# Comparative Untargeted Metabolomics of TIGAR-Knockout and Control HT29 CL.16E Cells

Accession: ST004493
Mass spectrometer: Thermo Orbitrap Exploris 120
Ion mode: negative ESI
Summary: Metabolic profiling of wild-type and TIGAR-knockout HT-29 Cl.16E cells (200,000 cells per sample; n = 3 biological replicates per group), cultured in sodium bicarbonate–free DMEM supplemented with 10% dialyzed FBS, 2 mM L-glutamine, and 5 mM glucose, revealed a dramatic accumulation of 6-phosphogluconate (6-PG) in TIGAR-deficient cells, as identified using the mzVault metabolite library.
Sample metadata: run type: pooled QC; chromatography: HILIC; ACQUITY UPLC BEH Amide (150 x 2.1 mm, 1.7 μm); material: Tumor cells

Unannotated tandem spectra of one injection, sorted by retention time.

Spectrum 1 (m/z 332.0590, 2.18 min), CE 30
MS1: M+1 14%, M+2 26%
Dominant	202.079
Major	203.086
Trace	95.904 139.087 201.073

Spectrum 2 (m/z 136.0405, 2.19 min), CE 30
Dominant	109.942

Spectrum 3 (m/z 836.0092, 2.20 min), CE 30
Dominant	202.079
Major	140.976 203.087 462.992
Minor	92.928 142.973 193.980 435.494 436.489 460.992 461.991 488.490 489.493 490.494 498.327 498.994 514.997 515.994

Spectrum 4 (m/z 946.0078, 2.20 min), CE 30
Dominant	202.079
Major	203.086 552.660
Minor	498.993 499.655 500.325 517.323 517.995 551.993 553.326 553.651 553.992 554.320 554.657 570.328 570.993 588.665 589.329

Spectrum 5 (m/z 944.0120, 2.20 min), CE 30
Dominant	202.079
Major	203.085 515.992 516.658 517.327 551.326 551.993 552.660 587.331 587.996
Minor	498.324 499.653 515.325 533.659 534.321 553.326 568.999 570.329

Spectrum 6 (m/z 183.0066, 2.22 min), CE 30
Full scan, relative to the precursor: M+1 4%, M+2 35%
Dominant	139.076
Minor	112.961
Trace	41.999 65.998 112.040 135.971 140.036 183.005

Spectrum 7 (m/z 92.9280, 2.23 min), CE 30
Dominant	92.928
Trace	65.014 66.010 66.014

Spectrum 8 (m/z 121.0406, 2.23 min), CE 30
Dominant	79.957
Major	93.021
Minor	61.988
Trace	41.015 41.999 66.010 81.953 89.965

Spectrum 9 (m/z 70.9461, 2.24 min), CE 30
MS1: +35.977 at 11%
Dominant	70.946
Minor	64.238

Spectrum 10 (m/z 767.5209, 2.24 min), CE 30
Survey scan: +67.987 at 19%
Dominant	253.218
Major	255.233
Minor	254.221 281.249
Trace	168.043 202.079 203.086 227.202 256.237 282.252 480.309 716.524

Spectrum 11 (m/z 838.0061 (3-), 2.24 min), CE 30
Dominant	202.079
Major	203.086 409.987
Minor	409.321 410.652 426.325 426.991 427.653 428.317 428.985 462.986 489.492 490.491 498.327 499.657 516.996 517.993 552.664

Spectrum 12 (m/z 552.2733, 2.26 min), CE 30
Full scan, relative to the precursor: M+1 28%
Dominant	202.079
Major	203.086
Minor	140.012 196.037 242.044 283.243 327.234
Trace	59.014 70.946 72.943 78.959 195.976 229.197 328.237

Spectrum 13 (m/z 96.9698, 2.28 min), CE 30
Dominant	60.993
Major	41.999 78.959
Minor	60.051

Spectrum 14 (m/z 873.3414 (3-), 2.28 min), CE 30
Dominant	202.079
Major	203.086
Minor	426.323 426.989 427.654 428.323 445.324 445.990 446.653 464.326
Trace	392.981 429.649 444.658 447.319 481.987 571.988 596.492 921.528

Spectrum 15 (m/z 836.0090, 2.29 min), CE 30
Dominant	202.079
Major	203.086
Minor	92.928 140.976 142.973 193.980 195.977 460.992 461.988 462.988 463.989 487.495 488.493 489.487 497.660 514.994 515.992 516.990

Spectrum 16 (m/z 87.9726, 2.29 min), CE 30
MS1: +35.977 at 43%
Dominant	41.003 70.946
Major	43.019 60.993

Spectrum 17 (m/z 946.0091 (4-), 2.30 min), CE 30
Dominant	202.079 203.086
Major	640.994 641.662 642.332 642.995 643.657 659.328 659.999 660.661 661.326 677.665 678.329 694.666 695.335 695.995 696.664 697.332

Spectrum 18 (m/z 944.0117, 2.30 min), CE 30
Dominant	202.079
Major	203.086 498.989 515.992 551.325 551.994 552.663
Minor	498.327 499.655 515.325 516.657 517.322 533.660 534.327 550.657 553.326 587.329 588.659

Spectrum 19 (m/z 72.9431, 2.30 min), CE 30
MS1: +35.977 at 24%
Dominant	44.998 72.943
Minor	53.979

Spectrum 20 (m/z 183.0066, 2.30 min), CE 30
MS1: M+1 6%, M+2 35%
Dominant	139.076
Minor	112.961
Trace	41.998 140.035 183.006

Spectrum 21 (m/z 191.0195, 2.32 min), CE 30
Dominant	110.036
Minor	150.020 172.041 173.075

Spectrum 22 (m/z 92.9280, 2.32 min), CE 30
Dominant	92.928
Trace	65.015 66.010

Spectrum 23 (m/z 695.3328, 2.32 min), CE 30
Dominant	202.079
Major	203.086
Minor	140.976 142.973 253.217 354.986 355.985 356.984 357.980 409.984 410.985
Trace	87.973 89.970 125.947 144.970 193.979 408.988 436.488

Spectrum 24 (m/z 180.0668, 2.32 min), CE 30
Dominant	41.999 152.003
Major	96.121 105.905 115.004 127.874 135.046 137.995

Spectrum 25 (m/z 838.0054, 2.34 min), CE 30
Dominant	202.079
Major	203.086
Minor	92.928 108.902 140.976 142.973 195.975 461.991 462.989 463.988 489.490 490.489 491.487 498.328 498.988 499.655 515.991 516.990

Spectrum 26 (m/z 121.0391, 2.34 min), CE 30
Dominant	79.957
Trace	61.988 81.953 89.965 93.021

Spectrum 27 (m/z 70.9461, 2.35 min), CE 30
Dominant	70.946
Major	71.014

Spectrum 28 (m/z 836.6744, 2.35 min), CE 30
Dominant	202.079
Major	203.086
Minor	92.928 140.976 142.973 436.491 460.994 461.989 462.988 463.986 488.491 489.491 490.489 491.491 498.326 498.990 515.995 516.993

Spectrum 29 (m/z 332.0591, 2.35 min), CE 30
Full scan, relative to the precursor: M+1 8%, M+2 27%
Dominant	202.079
Major	203.086

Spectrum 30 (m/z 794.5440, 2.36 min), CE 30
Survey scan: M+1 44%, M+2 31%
Dominant	281.249
Major	253.217 255.233
Minor	254.221 282.252
Trace	168.043 202.079 203.086 224.069 256.236 279.233 280.236 480.310 744.552

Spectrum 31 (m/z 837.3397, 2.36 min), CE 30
Dominant	202.079
Major	203.086
Minor	92.928 140.976 142.973 461.991 462.987 463.986 480.660 488.491 489.489 490.489 491.489 498.326 498.991 499.658 516.993 517.986

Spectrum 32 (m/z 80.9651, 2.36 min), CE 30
Dominant	80.965
Trace	50.952

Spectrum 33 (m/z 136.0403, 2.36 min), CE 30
Dominant	109.942

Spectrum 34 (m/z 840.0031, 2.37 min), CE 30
Dominant	202.079
Major	108.902 203.086
Minor	94.926 110.899 135.945 140.976 142.973 253.217 463.991 490.490 491.486
Trace	195.977 281.250 436.486 464.988 465.984 517.993

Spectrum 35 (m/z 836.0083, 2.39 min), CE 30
Dominant	202.079
Major	203.086
Minor	92.928 140.976 142.973 461.990 462.988 463.987 487.494 488.490 489.491 490.490 497.662 498.325 498.992 515.990 516.992
Trace	496.994

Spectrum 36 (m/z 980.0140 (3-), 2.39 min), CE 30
Dominant	202.079
Major	203.086 497.661 498.322 498.990 499.652
Minor	479.993 480.662 481.323 481.989 499.981 500.317
Trace	462.987 463.651 479.327 496.998 497.985 517.327

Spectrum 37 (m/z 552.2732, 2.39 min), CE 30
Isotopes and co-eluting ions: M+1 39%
Dominant	202.079
Major	203.086 327.233
Minor	140.012 196.038 242.044 283.242
Trace	70.946 78.959 140.976 142.973 195.976 229.197 253.218 284.247 301.984 303.978 328.239

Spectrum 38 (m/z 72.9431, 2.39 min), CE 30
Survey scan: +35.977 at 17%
Dominant	44.998 72.943
Minor	40.158 41.583 56.706

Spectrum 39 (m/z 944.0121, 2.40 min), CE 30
Dominant	202.079
Major	203.086 551.994 552.659 553.325
Minor	497.661 498.326 498.991 515.995 516.658 517.323 534.324 550.663 551.324 553.992 570.324 586.662 587.995

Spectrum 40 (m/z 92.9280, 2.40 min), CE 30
Dominant	92.928
Trace	65.014 66.010

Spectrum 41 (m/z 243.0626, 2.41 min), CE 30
Dominant	202.079
Major	188.041 203.086
Minor	75.009
Trace	135.945 171.079 197.191 198.114

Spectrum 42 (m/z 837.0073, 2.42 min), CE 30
Dominant	202.079
Major	203.086
Minor	92.928 140.976 142.973 195.977 407.991 409.988 461.991 462.991 463.986 488.494 489.488 490.490 498.327 498.993 499.658 515.993

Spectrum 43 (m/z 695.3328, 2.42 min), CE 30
Dominant	202.079
Major	203.086
Minor	140.976 142.973 253.216 355.983 356.984 357.981 409.985
Trace	87.973 125.947 195.977 354.986 408.987 410.984 435.491 436.487 437.486

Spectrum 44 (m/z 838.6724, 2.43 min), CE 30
Dominant	202.079
Major	203.086
Minor	89.970 92.928 108.902 140.976 142.973 461.988 462.989 463.986 464.989 489.493 490.489 491.486 498.324 498.989 499.658 517.989

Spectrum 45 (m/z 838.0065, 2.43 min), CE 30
Dominant	202.079
Major	203.086
Minor	92.928 108.902 140.976 142.973 195.976 462.990 463.986 464.988 488.492 489.491 490.490 491.487 498.988 499.659 500.322 516.992

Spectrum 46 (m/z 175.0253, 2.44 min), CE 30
Dominant	116.035
Trace	51.915 66.024 76.980 108.991 144.865

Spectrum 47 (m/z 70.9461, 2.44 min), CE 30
Dominant	70.946
Minor	71.014

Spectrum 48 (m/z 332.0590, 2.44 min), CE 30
Dominant	202.079
Major	203.086
Trace	202.102

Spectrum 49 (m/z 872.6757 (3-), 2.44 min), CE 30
Dominant	202.079
Major	203.086
Minor	426.986 427.657 428.322 445.990 462.322
Trace	409.322 409.982 425.657 426.323 428.988 443.990 444.657 445.322 446.660 461.655 543.495

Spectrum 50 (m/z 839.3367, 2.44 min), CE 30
Dominant	202.079
Major	108.902 203.086
Minor	92.928 135.946 140.976 142.973 195.977 462.989 463.990 464.989 490.490 491.487 498.992 500.322
Trace	253.218 437.487 489.492

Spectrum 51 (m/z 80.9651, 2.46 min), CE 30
Dominant	80.965
Minor	79.957 80.002
Trace	80.917

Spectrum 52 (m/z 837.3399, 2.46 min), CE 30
Dominant	202.079
Major	203.087
Minor	92.928 140.976 142.973 195.976 461.990 462.990 463.988 464.990 489.492 490.489 491.488 498.326 498.992 499.653 515.990 516.992

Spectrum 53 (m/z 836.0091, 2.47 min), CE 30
Dominant	202.079
Major	203.086
Minor	140.976 142.973 460.994 461.991 462.989 488.494 489.490 490.485 496.992 498.326 514.997 515.993
Trace	92.929 195.977 480.657 497.661

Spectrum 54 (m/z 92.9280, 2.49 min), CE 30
Dominant	92.928
Trace	65.014 66.010

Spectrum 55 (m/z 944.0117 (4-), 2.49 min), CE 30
Dominant	202.079 203.087 659.333
Major	623.331 639.669 640.999 641.664 657.999 658.668 659.999 676.334 676.996 677.665 693.338 694.004 694.667 695.334 695.998

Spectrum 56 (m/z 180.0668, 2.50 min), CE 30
Dominant	92.015 103.668 117.536 167.557

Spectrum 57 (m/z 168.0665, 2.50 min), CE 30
Dominant	132.868
Trace	41.999 85.041

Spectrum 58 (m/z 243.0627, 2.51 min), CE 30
Dominant	188.041
Trace	189.044 202.079

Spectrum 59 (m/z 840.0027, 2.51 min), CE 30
Dominant	202.079
Major	108.902 203.086
Minor	110.900 142.973 253.218 462.992
Trace	94.925 135.946 140.976 195.977 463.989 464.988 490.489 492.489 498.991 500.326 500.991

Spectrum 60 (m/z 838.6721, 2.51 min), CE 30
Dominant	202.079
Major	203.087
Minor	92.928 108.902 140.976 142.973 195.976 461.990 462.989 463.988 464.985 489.491 490.488 491.489 492.487 500.320 516.995 517.990

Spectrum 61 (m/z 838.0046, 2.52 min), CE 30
Dominant	202.079
Major	203.086
Minor	108.902 140.976 142.973 195.977 461.992 462.991 463.986 464.988 488.490 489.486 490.491 491.489 498.327 498.988 516.991 517.987

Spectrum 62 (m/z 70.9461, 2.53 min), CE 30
Dominant	70.946
Minor	53.862

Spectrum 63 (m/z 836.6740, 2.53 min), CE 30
Dominant	202.079
Major	203.086 462.989
Minor	140.976 142.973 195.976 460.993 461.991 463.989 488.492 489.492 490.488 498.326 498.990 515.988 516.992
Trace	479.991 497.662

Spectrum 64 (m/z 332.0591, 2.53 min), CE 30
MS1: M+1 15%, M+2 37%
Dominant	202.079
Major	203.086
Trace	144.969 202.055 276.137

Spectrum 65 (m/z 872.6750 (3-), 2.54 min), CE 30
Dominant	202.079
Major	203.086 444.655
Minor	426.323 426.991 427.657 428.321 428.985 443.990 445.324 445.988 463.657
Trace	408.656 427.990 443.328 480.658 481.321 599.966

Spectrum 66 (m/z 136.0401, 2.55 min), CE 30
Dominant	109.942

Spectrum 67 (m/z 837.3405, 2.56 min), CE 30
Dominant	202.079
Major	203.086 462.989 490.486
Minor	140.976 142.973 195.977 461.992 463.988 464.985 481.321 488.492 489.493 491.489 498.323 499.658 515.995 516.991

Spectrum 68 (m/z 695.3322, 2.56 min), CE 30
Dominant	202.079
Major	203.087 356.981
Minor	87.973 123.950 140.976 142.973 195.977 253.217 354.984 355.983 357.982 409.987 410.985 437.486
Trace	358.981 407.987 408.988

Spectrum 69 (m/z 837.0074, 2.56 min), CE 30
Dominant	202.079
Major	140.976 142.973 203.086 461.994 462.991 463.986 489.490 498.991
Minor	193.980 195.977 436.490 460.995 488.491 490.489 491.490 497.657 515.993

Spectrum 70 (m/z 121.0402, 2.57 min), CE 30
Dominant	79.957 93.021
Minor	41.999 89.965
Trace	41.014 61.988 65.015 66.010

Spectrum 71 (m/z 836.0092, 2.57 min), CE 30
Dominant	202.079
Major	140.976 142.973 203.086 460.991 461.988 462.989 488.492 489.489
Minor	193.980 195.977 436.490 463.985 487.497 490.486 497.663 515.995 541.501

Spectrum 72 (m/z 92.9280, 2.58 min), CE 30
Dominant	92.928
Trace	65.014 66.010

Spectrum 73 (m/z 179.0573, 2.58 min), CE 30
Dominant	72.943 117.029 135.045

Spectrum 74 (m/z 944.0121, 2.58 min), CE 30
Dominant	202.079
Major	203.085 497.658 515.991 516.657 517.322 533.658 534.326 551.328 551.991 552.661 553.326 553.993 568.997 586.664 587.331 587.994
Minor	498.985
